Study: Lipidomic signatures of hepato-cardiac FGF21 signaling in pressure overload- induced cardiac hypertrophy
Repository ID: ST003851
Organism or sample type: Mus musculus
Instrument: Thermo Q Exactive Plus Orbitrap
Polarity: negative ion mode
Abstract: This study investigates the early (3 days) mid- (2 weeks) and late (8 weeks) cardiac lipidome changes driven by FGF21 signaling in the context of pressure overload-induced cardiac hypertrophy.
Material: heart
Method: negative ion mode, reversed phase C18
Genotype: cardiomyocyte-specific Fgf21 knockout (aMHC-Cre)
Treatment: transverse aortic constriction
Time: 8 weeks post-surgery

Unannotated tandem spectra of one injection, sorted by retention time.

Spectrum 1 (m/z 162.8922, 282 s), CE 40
68.9943 1; 91.0175 1; 92.9942 9; 116.9198 2; 118.9913 2; 119.0490 1; 142.9916 4; 145.8896 6;
155.9193 1; 162.8926 100

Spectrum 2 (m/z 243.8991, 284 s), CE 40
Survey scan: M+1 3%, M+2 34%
61.9868 100; 99.9244 8; 100.9247 4; 115.9194 7; 151.9125 2; 158.8919 3; 159.8929 37; 197.9058 20;
200.8505 11; 243.8997 18

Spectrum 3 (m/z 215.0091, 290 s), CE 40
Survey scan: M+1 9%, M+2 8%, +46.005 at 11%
76.0663 2; 88.9252 2; 114.9326 3; 116.9943 6; 128.9946 6; 144.0080 9; 166.9915 9; 171.0187 3;
173.0709 4; 182.8588 50; 194.9871 10; 195.0052 3; 197.8557 6; 215.0099 100

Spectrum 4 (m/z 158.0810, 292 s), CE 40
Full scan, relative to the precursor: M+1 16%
58.0283 27; 98.0597 5; 99.9243 3; 100.9323 2; 114.0911 9; 115.9194 100; 116.0704 30; 116.9270 4;
140.0706 8; 141.8893 6; 142.8904 2; 158.0813 12

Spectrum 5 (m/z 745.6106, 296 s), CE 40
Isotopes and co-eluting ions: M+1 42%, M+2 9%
78.9574 100; 168.0425 25; 227.1091 28; 355.7478 21; 424.7796 20; 685.5321 60; 699.6019 32

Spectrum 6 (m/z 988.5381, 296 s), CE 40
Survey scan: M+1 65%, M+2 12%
99.9244 3; 115.9193 100; 116.9271 3; 158.9745 27

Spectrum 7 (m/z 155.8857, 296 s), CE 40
58.0282 2; 84.0440 2; 139.8909 9; 144.1728 1; 155.8860 100

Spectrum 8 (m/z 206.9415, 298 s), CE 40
75.0013 2; 92.9943 4; 116.9946 6; 118.9916 6; 148.8997 4; 162.9820 6; 164.8946 100; 166.9921 5;
174.8604 7; 186.9991 6; 206.9424 12

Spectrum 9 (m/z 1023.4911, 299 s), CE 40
90.9220 33; 90.9321 82; 91.9298 99; 93.9456 25; 107.9249 13; 109.9407 17; 147.9207 15; 149.9356 100;
188.9276 10; 192.9276 19; 193.9259 49; 618.2057 11; 629.3050 12; 926.2870 14

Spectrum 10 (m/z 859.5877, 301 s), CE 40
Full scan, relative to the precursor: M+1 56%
115.9194 100; 116.9277 2; 158.9744 24; 395.3919 3; 660.3070 2

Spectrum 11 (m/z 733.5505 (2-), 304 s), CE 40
168.0422 41; 673.5301 100

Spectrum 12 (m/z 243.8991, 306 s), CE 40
61.9868 100; 99.9243 12; 100.9243 6; 115.9193 15; 116.9272 3; 151.9126 2; 158.8923 2; 159.8929 45;
197.9057 20; 199.8511 3; 200.0901 2; 200.8505 16; 243.8991 20

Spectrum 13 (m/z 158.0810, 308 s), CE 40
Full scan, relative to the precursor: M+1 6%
58.0283 24; 98.0599 5; 99.9243 2; 114.0910 8; 115.9194 100; 116.0704 31; 116.9270 4; 140.0706 6;
141.8892 4; 158.0813 12

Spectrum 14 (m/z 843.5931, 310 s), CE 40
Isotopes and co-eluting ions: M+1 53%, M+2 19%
59.9153 3; 82.0287 3; 115.9194 100; 158.9747 28; 200.1880 3; 210.1888 3; 236.0909 3; 360.2693 3;
407.2986 3; 436.3397 4; 439.9140 3; 487.4360 3; 503.8596 3

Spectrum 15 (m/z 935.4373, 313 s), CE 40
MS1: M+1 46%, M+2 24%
78.9575 100; 139.9066 7; 140.0105 6; 152.0107 6; 155.9012 7; 196.0374 21; 270.9661 14; 279.2317 17;
476.2808 7; 533.1946 9; 535.2121 15; 579.2029 26; 627.2001 13; 843.4242 16

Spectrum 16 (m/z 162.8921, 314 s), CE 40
50.9068 1; 91.0171 1; 92.9942 8; 94.9922 1; 116.9196 3; 118.9235 1; 118.9915 1; 119.0495 1;
121.0400 1; 135.0442 1; 142.9915 4; 145.8897 7; 148.0626 1; 162.8925 100

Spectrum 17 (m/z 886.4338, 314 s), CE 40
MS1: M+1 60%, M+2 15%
78.9575 100; 99.9243 31; 114.9479 9; 115.9194 14; 141.9588 8; 152.9947 12; 179.8911 31; 196.0375 9;
196.8943 43; 279.2329 31; 542.2001 19; 826.3893 15; 868.4211 12; 886.4341 29

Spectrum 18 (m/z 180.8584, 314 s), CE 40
68.9941 2; 79.9558 1; 92.9926 2; 94.9927 1; 114.9601 1; 132.9893 2; 136.9823 2; 140.9946 1;
160.9848 2; 160.9995 2; 163.8866 5; 164.8944 3; 180.8583 100

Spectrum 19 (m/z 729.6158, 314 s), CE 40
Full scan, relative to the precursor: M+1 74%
51.1483 60; 70.3228 88; 72.7902 56; 89.0852 53; 236.0877 64; 263.6064 64; 683.6119 100

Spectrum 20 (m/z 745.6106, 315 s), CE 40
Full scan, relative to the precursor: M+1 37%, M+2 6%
78.9575 26; 83.8773 11; 152.9947 15; 253.2193 40; 281.2482 100; 515.0745 12; 699.5985 29; 702.0635 11

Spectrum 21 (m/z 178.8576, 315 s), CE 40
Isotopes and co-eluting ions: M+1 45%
75.9318 1; 90.9966 1; 92.9943 4; 116.9193 1; 130.9932 2; 151.0753 1; 151.9394 1; 159.0048 2;
161.8845 14; 162.8923 8; 178.8577 100

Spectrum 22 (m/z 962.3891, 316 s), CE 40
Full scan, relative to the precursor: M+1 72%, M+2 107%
78.9575 53; 144.8971 6; 159.8931 17; 160.8916 29; 169.8919 5; 239.8607 25; 240.8593 48; 265.8920 6;
279.2330 9; 381.9085 4; 384.2343 4; 423.1223 5; 602.1573 16; 930.3998 100

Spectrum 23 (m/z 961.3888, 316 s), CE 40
78.9575 58; 158.8922 10; 159.8930 40; 238.8603 11; 239.8609 59; 264.8877 5; 276.8172 5; 279.2318 12;
422.1277 5; 567.6830 5; 601.1616 13; 804.8690 7; 834.3131 6; 929.4006 100

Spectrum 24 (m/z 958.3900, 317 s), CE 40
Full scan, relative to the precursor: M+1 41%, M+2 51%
78.9575 50; 120.0071 5; 121.9999 6; 140.8987 9; 156.8939 42; 165.8936 9; 171.8815 6; 236.8614 68;
279.2333 11; 522.6169 6; 598.1595 15; 679.9546 7; 926.4020 100

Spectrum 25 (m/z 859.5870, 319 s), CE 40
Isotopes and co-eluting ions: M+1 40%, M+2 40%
115.9194 100; 116.9271 3; 121.1180 2; 158.9748 20; 215.9488 2; 357.7455 2; 383.1010 2; 481.2698 2;
698.0421 2

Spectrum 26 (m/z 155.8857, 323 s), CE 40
58.0283 5; 84.0441 6; 139.8908 9; 155.8860 100

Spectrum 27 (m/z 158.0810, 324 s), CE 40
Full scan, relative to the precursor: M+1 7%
58.0283 19; 98.0598 4; 99.9243 3; 100.9323 2; 114.0911 7; 115.9194 100; 116.0704 22; 116.9276 3;
140.0702 6; 141.8889 4; 158.0813 10

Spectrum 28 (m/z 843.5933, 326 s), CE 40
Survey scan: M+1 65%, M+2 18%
61.9867 7; 113.9247 2; 115.9194 100; 116.9271 3; 137.8885 2; 158.9744 24; 173.9147 2; 253.2124 3;
290.0544 2; 666.8364 2

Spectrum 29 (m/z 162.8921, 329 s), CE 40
91.0172 1; 92.9943 8; 94.9928 1; 114.9991 1; 116.9196 1; 118.9914 2; 135.0444 1; 142.9919 5;
145.8896 6; 162.8926 100

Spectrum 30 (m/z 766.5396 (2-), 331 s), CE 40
168.0419 3; 279.2327 100; 504.3113 4; 766.5410 29

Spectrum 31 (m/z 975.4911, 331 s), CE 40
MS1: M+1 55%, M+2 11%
90.9219 46; 90.9321 92; 91.9299 72; 93.9457 33; 109.9406 16; 146.9226 18; 147.9202 30; 149.9357 100;
192.9275 16; 193.9261 57; 274.0343 13; 434.7196 15; 885.8099 15

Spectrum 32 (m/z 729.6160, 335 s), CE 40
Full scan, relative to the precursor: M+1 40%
53.0020 73; 135.0898 100; 237.9603 92; 404.1128 86

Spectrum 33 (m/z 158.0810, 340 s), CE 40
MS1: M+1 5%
58.0283 24; 98.0596 4; 99.9244 3; 100.9321 3; 114.0912 6; 115.9194 100; 116.0704 25; 116.9275 4;
140.0706 6; 141.8893 4; 142.8898 2; 158.0813 11

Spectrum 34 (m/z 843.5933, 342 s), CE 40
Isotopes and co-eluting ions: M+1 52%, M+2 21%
61.9869 12; 99.9241 3; 100.9315 2; 115.9193 100; 116.9269 2; 158.9744 21; 169.8684 2; 825.1704 2

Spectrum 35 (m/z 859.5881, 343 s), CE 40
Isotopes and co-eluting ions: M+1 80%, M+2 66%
99.9245 2; 115.9194 100; 116.9271 3; 158.9743 24

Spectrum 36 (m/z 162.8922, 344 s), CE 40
68.9942 1; 91.0175 1; 92.9943 8; 94.9926 1; 114.9991 1; 116.9195 1; 118.9229 1; 118.9913 2;
142.9917 4; 145.8896 6; 162.8926 100

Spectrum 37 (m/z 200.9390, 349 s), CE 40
130.0496 5; 132.9895 3; 142.8971 4; 158.8920 100; 159.8929 4; 161.0007 3; 180.9914 7; 200.9394 14

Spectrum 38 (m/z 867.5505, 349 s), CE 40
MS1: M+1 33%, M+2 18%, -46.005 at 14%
61.9868 100

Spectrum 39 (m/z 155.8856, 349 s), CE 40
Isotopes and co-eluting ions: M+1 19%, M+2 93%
51.8961 1; 58.0281 1; 85.0280 1; 139.8909 9; 155.8860 100

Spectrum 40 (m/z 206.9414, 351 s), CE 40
69.9601 2; 75.0017 7; 92.9942 4; 116.9946 5; 118.9917 19; 147.8918 2; 148.8993 2; 162.9823 18;
164.8946 100; 166.9920 7; 174.8604 4; 186.9984 5; 206.9419 12

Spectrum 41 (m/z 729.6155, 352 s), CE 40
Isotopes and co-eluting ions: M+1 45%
77.7913 37; 80.9776 38; 84.1569 37; 96.5036 100; 255.2344 73; 279.2321 78

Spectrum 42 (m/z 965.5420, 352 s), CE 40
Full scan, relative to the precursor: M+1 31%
100.9327 3; 115.9193 100; 116.9195 22; 158.9743 23; 159.9752 6; 518.3600 2; 760.7455 2; 956.7540 2

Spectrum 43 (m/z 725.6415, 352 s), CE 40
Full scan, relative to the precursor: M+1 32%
50.9539 78; 140.9079 90; 161.0532 89; 389.1191 90; 585.9916 100; 646.8356 87; 682.0529 93

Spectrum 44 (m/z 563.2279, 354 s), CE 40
161.8844 10; 161.8939 7; 162.8925 100; 177.8797 3; 178.8877 6; 531.2400 47

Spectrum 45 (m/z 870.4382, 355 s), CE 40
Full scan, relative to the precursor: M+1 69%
61.9868 11; 78.9575 100; 99.9242 32; 115.9192 14; 141.9590 11; 179.8912 34; 180.8990 11; 196.8941 45;
399.2313 13; 526.2019 30; 544.2156 8; 810.3919 18; 852.4247 13; 870.4357 22

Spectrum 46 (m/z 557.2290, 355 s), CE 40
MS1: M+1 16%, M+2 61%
155.8861 16; 156.8938 100; 171.8809 3; 172.8886 7; 525.2397 46

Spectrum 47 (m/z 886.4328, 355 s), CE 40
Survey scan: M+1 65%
62.9627 5; 78.9575 100; 99.9245 11; 115.9192 9; 116.9273 31; 163.8959 6; 177.9123 8; 178.8834 6;
179.8914 40; 180.8995 17; 196.8941 40; 262.9653 5; 526.2033 75; 544.2125 9

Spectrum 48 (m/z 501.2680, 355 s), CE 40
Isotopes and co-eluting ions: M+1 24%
99.9244 100; 115.9194 18; 116.9272 59; 117.9351 3; 132.9222 9

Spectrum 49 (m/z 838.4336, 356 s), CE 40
78.9574 100; 99.9243 34; 114.9477 12; 115.9193 24; 141.9593 13; 152.9947 16; 179.8911 32; 180.8996 9;
196.8938 41; 279.2336 65; 303.2339 10; 540.1874 12; 778.3897 35; 838.4340 94

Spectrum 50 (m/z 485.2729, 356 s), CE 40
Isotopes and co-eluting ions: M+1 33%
99.9244 9; 115.9194 100; 116.9272 96; 485.2730 14

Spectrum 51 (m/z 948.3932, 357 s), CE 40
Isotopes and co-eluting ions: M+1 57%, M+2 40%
78.9576 69; 121.9998 6; 146.8975 6; 162.8925 32; 177.8797 9; 225.8571 11; 241.8615 11; 242.8601 50;
257.8474 12; 473.1264 7; 483.1639 7; 588.1638 20; 916.4071 100; 916.5886 6

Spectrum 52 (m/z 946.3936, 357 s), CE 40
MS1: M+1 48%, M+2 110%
78.9575 66; 143.8982 5; 144.8966 6; 159.8925 12; 160.8916 24; 169.8915 5; 223.8568 7; 239.8601 15;
240.8589 34; 254.8475 5; 255.8476 6; 471.1218 6; 586.1636 22; 914.4053 100

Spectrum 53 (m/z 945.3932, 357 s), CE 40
69.9513 8; 78.9575 61; 143.8973 8; 158.8920 10; 159.8931 32; 174.8801 7; 184.9233 7; 238.8594 14;
239.8608 42; 254.8467 8; 435.0808 7; 585.1593 13; 808.1946 8; 913.4062 100

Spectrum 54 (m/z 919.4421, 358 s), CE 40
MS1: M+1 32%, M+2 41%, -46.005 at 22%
68.9943 11; 78.9575 100; 112.9843 12; 139.9063 11; 141.1574 9; 155.9012 10; 178.9184 8; 214.9392 9;
461.2850 9; 519.2125 16; 535.2088 10; 563.2097 40; 612.1305 8; 827.4292 20

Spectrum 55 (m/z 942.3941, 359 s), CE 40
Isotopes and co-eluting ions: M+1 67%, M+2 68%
78.9573 28; 139.9570 28; 156.8936 27; 159.0357 26; 236.8623 39; 299.6865 32; 304.9199 27; 410.0037 33;
493.6904 26; 556.4939 28; 573.9796 24; 649.6085 26; 757.2104 25; 910.4029 100

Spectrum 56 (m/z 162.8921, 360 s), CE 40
68.9942 1; 91.0173 1; 92.9943 7; 94.9926 1; 118.9913 2; 142.9917 3; 145.8895 6; 162.8926 100

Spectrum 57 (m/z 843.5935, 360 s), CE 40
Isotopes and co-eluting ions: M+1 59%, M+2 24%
77.9032 4; 115.9194 100; 158.9746 15; 376.8695 5; 805.6248 5; 837.4785 5

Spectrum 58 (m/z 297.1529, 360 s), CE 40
62.9624 6; 86.1023 2; 140.9944 2; 183.0113 46; 184.0191 3; 197.0271 7; 216.0082 3; 216.9902 2;
228.9893 5; 236.9981 2; 256.9844 4; 276.9875 3; 277.0148 3; 297.1528 100

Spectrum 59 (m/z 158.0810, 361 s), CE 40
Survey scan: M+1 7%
58.0283 23; 98.0597 4; 99.9245 3; 100.9321 3; 114.0911 7; 115.9194 100; 116.0704 27; 116.9276 4;
140.0705 5; 141.8890 6; 158.0813 14

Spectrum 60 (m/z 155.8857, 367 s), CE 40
58.0283 4; 84.0439 5; 122.8364 1; 123.0314 1; 139.8911 10; 145.9337 1; 155.8860 100

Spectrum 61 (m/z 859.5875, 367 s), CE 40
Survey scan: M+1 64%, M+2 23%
71.0414 2; 100.9324 3; 115.9194 100; 158.9743 24; 206.1461 2; 243.2268 2; 327.9378 2; 592.3128 2;
693.3387 2

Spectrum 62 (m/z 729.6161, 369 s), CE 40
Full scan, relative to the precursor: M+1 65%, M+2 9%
52.8986 65; 75.0416 64; 80.9431 63; 125.1501 68; 144.1397 73; 155.1215 71; 352.4177 87; 375.3640 86;
379.1046 100; 555.7046 79; 697.6657 91

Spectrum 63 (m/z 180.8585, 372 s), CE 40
68.9941 2; 79.9558 2; 92.9923 2; 94.9920 1; 104.9947 1; 132.9894 1; 136.9825 3; 140.9948 2;
160.9855 2; 161.0012 2; 163.8865 5; 164.8944 2; 172.9594 1; 180.8583 100

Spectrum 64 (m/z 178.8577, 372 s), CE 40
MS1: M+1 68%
75.0837 1; 90.9969 2; 92.9943 5; 111.0037 2; 116.9195 3; 118.9931 1; 130.9915 3; 134.9867 3;
138.0466 1; 138.9985 2; 159.0054 2; 161.8848 19; 162.8927 8; 178.8576 100

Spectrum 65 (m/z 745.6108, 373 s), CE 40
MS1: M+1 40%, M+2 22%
78.9576 100; 255.2371 43; 279.2356 50; 342.6906 47; 381.2006 45; 560.8690 54

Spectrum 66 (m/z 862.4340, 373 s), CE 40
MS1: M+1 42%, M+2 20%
78.9575 100; 99.9244 29; 115.9193 25; 141.9591 10; 152.9949 10; 179.8908 28; 180.8995 13; 196.0370 9;
196.8946 37; 255.2339 37; 518.1971 15; 802.3908 12; 844.4180 14; 862.4362 37

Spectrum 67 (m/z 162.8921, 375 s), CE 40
68.9942 1; 91.0175 1; 92.9943 11; 116.9197 3; 118.9229 1; 118.9916 2; 119.0493 2; 123.0040 1;
142.9919 6; 145.8892 6; 162.8926 100

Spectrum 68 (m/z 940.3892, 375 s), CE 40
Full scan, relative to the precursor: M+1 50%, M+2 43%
78.9573 37; 115.9194 100; 121.9999 5; 158.9738 23; 161.8926 5; 162.8925 17; 242.8602 27; 255.2342 6;
439.2104 5; 461.7097 5; 509.2943 5; 580.1613 8; 674.0347 6; 908.4050 48

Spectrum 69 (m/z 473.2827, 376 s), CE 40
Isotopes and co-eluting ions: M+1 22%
50.9950 4; 55.9900 4; 77.9513 4; 167.8661 4; 205.1592 27; 212.0650 4; 317.3275 5; 328.9854 4;
451.7923 4; 457.2511 13; 473.2819 100

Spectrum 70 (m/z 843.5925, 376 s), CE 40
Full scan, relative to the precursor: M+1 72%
61.9868 100; 115.9194 87; 158.9743 21; 243.9895 4; 364.8749 4; 724.3458 4; 829.3782 5

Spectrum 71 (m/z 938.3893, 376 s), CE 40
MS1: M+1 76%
78.9575 84; 113.9245 12; 159.8931 18; 160.8914 32; 239.8603 23; 240.8586 50; 255.2347 14; 399.1191 8;
471.1234 10; 539.3912 9; 565.7974 8; 578.1636 16; 648.6276 9; 906.3970 100

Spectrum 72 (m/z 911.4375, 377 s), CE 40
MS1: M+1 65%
74.0974 8; 78.9575 100; 172.8169 10; 196.0377 19; 255.2336 23; 511.2094 14; 555.2000 37; 819.4519 10

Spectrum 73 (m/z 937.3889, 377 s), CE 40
78.9575 61; 143.8976 7; 158.8918 6; 159.8932 39; 168.8936 7; 184.9236 7; 238.8608 14; 239.8604 53;
255.2348 15; 255.9631 5; 398.1271 6; 577.1641 14; 762.5564 6; 905.3997 100

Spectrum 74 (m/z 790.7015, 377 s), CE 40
78.9575 100; 152.9940 55; 154.0015 11; 159.2066 11; 255.2347 40; 281.2488 46; 283.2440 25; 327.2339 49;
417.2440 12; 420.4061 14; 421.4125 38; 439.4277 11; 480.3068 16; 703.6752 65

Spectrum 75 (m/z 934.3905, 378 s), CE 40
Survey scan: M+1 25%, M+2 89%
78.9576 72; 156.8937 55; 170.2002 11; 181.9259 13; 191.0610 7; 236.8610 77; 255.2336 14; 261.8940 13;
268.6998 8; 395.1254 17; 574.1617 27; 579.4454 9; 902.4010 100

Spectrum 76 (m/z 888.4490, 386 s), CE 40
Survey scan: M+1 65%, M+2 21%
78.9575 100; 99.9245 27; 115.9192 13; 116.9271 7; 141.9590 7; 152.9944 10; 179.8910 22; 180.8994 9;
196.0371 7; 196.8941 32; 281.2477 25; 544.2149 21; 828.4010 11; 870.4387 8

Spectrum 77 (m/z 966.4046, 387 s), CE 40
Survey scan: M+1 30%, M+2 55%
78.9575 55; 115.9193 100; 158.9745 18; 160.8907 5; 162.8924 30; 241.8608 10; 242.8605 49; 267.8920 7;
281.2490 11; 427.1441 5; 606.1741 14; 743.4091 5; 842.3668 6; 934.4164 83

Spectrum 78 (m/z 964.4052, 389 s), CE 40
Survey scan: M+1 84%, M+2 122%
78.9575 62; 121.9999 6; 159.8933 20; 160.8918 32; 169.8928 6; 239.8607 25; 240.8596 42; 265.8918 7;
281.2500 12; 591.2153 7; 604.1755 16; 660.5126 6; 915.9094 5; 932.4167 100

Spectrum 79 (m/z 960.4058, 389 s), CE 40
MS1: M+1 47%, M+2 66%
71.8845 6; 78.9575 59; 139.8907 7; 156.8939 42; 165.8935 6; 181.9250 7; 236.8615 70; 251.8524 7;
261.8944 8; 281.2500 10; 315.9034 6; 421.1380 8; 600.1754 17; 928.4149 100

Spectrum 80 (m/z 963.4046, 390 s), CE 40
78.9575 43; 143.8984 8; 158.8918 9; 159.8928 33; 168.8937 5; 215.9197 5; 238.8603 12; 239.8608 36;
281.2493 7; 320.9200 5; 424.1428 5; 603.1735 12; 931.2338 5; 931.4172 100

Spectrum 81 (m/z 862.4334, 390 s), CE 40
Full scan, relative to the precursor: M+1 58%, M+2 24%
78.9575 100; 96.9681 17; 99.9244 14; 115.9194 12; 152.9946 18; 179.8910 15; 196.8941 11; 241.0121 26;
255.2340 11; 279.2325 23; 280.2370 12; 283.2650 27; 284.2668 21; 802.3804 8

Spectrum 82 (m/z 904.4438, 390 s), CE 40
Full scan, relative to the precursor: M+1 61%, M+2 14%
78.9575 100; 98.9506 8; 99.9243 9; 115.9194 15; 116.9269 25; 136.0719 7; 179.8911 40; 180.8993 19;
196.8943 37; 369.8922 7; 544.2130 63; 551.0327 7; 590.2015 14; 720.0037 7

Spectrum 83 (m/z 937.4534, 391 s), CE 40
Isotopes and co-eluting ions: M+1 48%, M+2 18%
78.9575 100; 130.8307 8; 152.1277 8; 196.0363 9; 281.2499 15; 282.2505 8; 309.8934 8; 537.2291 9;
553.2243 18; 581.2183 32; 701.4166 11; 845.4417 17; 899.9293 9; 905.3937 13

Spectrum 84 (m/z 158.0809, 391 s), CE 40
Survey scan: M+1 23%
58.0283 16; 98.0596 3; 99.9244 4; 100.9319 2; 114.0912 4; 115.9194 100; 116.0704 19; 116.9272 4;
140.0706 3; 141.8889 2; 158.0813 8

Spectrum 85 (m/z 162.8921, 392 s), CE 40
91.0171 2; 92.9943 8; 94.9924 2; 106.9752 1; 116.9193 2; 118.9916 2; 119.0488 3; 140.9532 1;
142.9917 5; 145.8895 5; 162.8925 100

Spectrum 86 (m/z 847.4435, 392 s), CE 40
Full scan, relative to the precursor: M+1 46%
78.9575 71; 99.9246 10; 115.9192 34; 116.9270 18; 152.9948 9; 172.9539 7; 178.8838 7; 179.8909 27;
180.9001 8; 196.8939 25; 236.9272 8; 255.2337 18; 281.2494 14; 847.4451 100

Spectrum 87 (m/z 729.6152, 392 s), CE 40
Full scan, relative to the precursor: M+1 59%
50.9170 79; 85.0578 92; 135.9734 89; 519.0050 100

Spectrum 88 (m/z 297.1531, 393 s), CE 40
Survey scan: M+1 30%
62.9624 3; 70.9354 2; 77.0337 2; 183.0113 53; 184.0193 2; 197.0273 4; 197.0434 2; 206.9830 2;
210.2687 2; 256.9844 4; 276.9893 3; 297.1529 100

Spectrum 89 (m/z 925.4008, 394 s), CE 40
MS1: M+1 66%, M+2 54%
65.9848 10; 78.9575 69; 162.8921 36; 165.8426 10; 213.1961 10; 242.8603 66; 573.0449 13; 699.2692 14;
831.2864 12; 852.2670 12; 875.4014 100

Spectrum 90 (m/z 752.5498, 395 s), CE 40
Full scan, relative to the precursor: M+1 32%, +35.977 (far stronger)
54.0549 3; 78.9576 25; 90.9392 3; 109.1264 4; 158.0258 13; 173.8965 3; 247.1474 3; 255.2331 76;
281.2481 100; 526.2160 3; 752.5512 70

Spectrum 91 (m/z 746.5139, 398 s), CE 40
58.9725 7; 61.9869 100; 78.9574 36; 257.2271 12; 301.2172 100; 303.2326 13; 455.4589 9; 490.7332 11;
746.5095 30
